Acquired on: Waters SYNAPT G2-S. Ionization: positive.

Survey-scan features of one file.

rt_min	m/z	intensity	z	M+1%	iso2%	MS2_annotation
4.22	538.2779	4.0e3	1	45	-
4.22	319.2408	3.4e3	1	30	-
4.22	226.1797	2.6e3	-	-	-
4.22	254.1172	1.8e3	-	-	-
4.22	836.2415	1.7e3	-	-	-
4.28	209.1321	2.5e3	-	-	-
4.28	227.1427	1.3e3	-	-	-
4.36	802.2432	3.0e3	-	-	-
4.42	119.0356	1.4e4	1	6	-
4.42	652.3349	3.6e3	1	52	-
4.42	235.0136	2.1e3	-	-	-
4.47	137.0462	6.0e5	1	5	-
4.47	110.0352	1.3e4	1	6	-
4.47	800.2446	6.9e3	-	-	-
4.47	120.0195	2.1e3	-	-	-
4.47	725.2254	1.8e3	1	73	-
4.47	212.9573	1.8e3	-	-	-
4.47	196.9834	1.4e3	-	-	-
4.55	311.0388	3.8e3	1	15	-
4.55	171.1491	1.6e3	-	-	-
4.55	258.2787	1.6e3	-	-	-
4.61	160.0760	8.4e3	1	13	-
4.61	159.0279	3.8e3	-	-	-
4.61	118.0864	2.1e3	-	-	-
4.61	180.0327	1.5e3	-	-	-
4.61	803.2460	1.4e3	-	-	-
4.61	188.1755	1.4e3	-	-	-
4.69	175.0014	6.1e3	-	-	-
4.75	240.1015	7.1e4	1	15	2	C15H14NO2+
4.75	260.1849	4.1e3	1	20	-
4.83	126.0666	1.4e3	-	-	-
4.89	684.1995	1.7e4	-	-	-
4.95	758.2174	2.3e4	-	-	-
4.95	759.2183	1.8e4	-	-	-
4.95	760.2165	1.4e4	1	49	-
4.95	446.0523	3.7e3	-	-	-
4.95	444.0547	3.4e3	-	-	-
4.95	338.0492	3.1e3	-	-	-
4.95	355.2620	3.0e3	1	35	-
4.95	448.0498	2.8e3	-	-	-
4.95	499.0546	2.5e3	-	-	-
4.95	340.0465	2.3e3	-	-	-
4.95	501.0517	1.9e3	-	-	-
4.95	497.0580	1.9e3	-	-	-
4.95	393.0500	1.5e3	-	-	-
4.95	391.0518	1.4e3	-	-	-
4.95	336.0524	1.4e3	-	-	-
5.03	832.2360	1.6e4	1	74	68
5.09	377.1442	2.7e3	-	-	-
5.22	316.2107	3.8e3	1	24	-
5.22	762.2152	3.1e3	1	37	11
5.30	175.0015	1.7e3	-	-	-
5.30	197.0066	1.6e3	-	-	-
5.30	458.4696	1.4e3	-	-	-
5.36	234.9624	2.1e3	-	-	-
5.42	112.8960	1.8e3	-	-	-
5.50	138.0546	2.5e3	-	-	-
5.56	439.3397	1.8e3	-	-	-
5.56	751.2278	1.7e3	-	-	-
5.64	308.1847	1.2e3	-	-	-
5.70	246.1695	1.7e4	1	13	-
5.70	187.0962	1.8e3	-	-	-
5.70	233.0780	1.2e3	-	-	-
5.78	217.1042	3.4e3	1	11	-
5.78	313.0846	2.9e3	-	-	-
5.78	208.0421	2.3e3	-	-	-
5.78	351.0402	1.4e3	-	-	-
5.78	335.0663	1.4e3	-	-	-
5.83	721.5030	2.7e3	1	56	-
5.83	355.2620	1.9e3	1	29	-
5.83	209.1721	1.8e3	-	-	-
5.89	124.0246	1.6e3	-	-	-
5.89	302.1951	1.5e3	-	-	-
5.89	725.2250	1.3e3	-	-	-
5.97	802.2430	2.2e3	1	54	22
6.03	290.1588	2.2e4	1	14	-
6.03	361.2727	1.3e4	1	26	-
6.03	570.2796	4.4e3	1	30	-
6.03	659.2569	3.8e3	1	37	16
6.03	385.2729	3.0e3	1	24	-
6.03	779.1466	1.5e3	-	-	-
6.03	309.2162	1.3e3	-	-	-
6.11	603.2890	3.6e3	-	-	-
6.11	169.1335	2.9e3	-	-	-
6.11	546.2803	2.4e3	-	-	-
6.11	643.2847	2.3e3	-	-	-
6.11	621.3012	2.2e3	1	23	-
6.11	100.0757	1.3e3	-	-	-
6.11	152.0564	1.3e3	-	-	-
6.17	799.2433	7.3e3	1	78	65
6.17	171.1492	2.4e3	1	15	-
6.17	526.3091	2.0e3	-	-	-
6.17	835.2256	1.5e3	-	-	-
6.25	110.0351	1.6e4	1	5	-
6.25	583.3211	1.3e4	1	33	6
6.25	341.3035	7.0e3	1	25	-
6.25	537.1656	4.7e3	1	31	-
6.25	575.1214	4.7e3	1	30	-
6.25	565.3102	4.6e3	1	26	-
6.25	344.9983	4.2e3	1	16	-
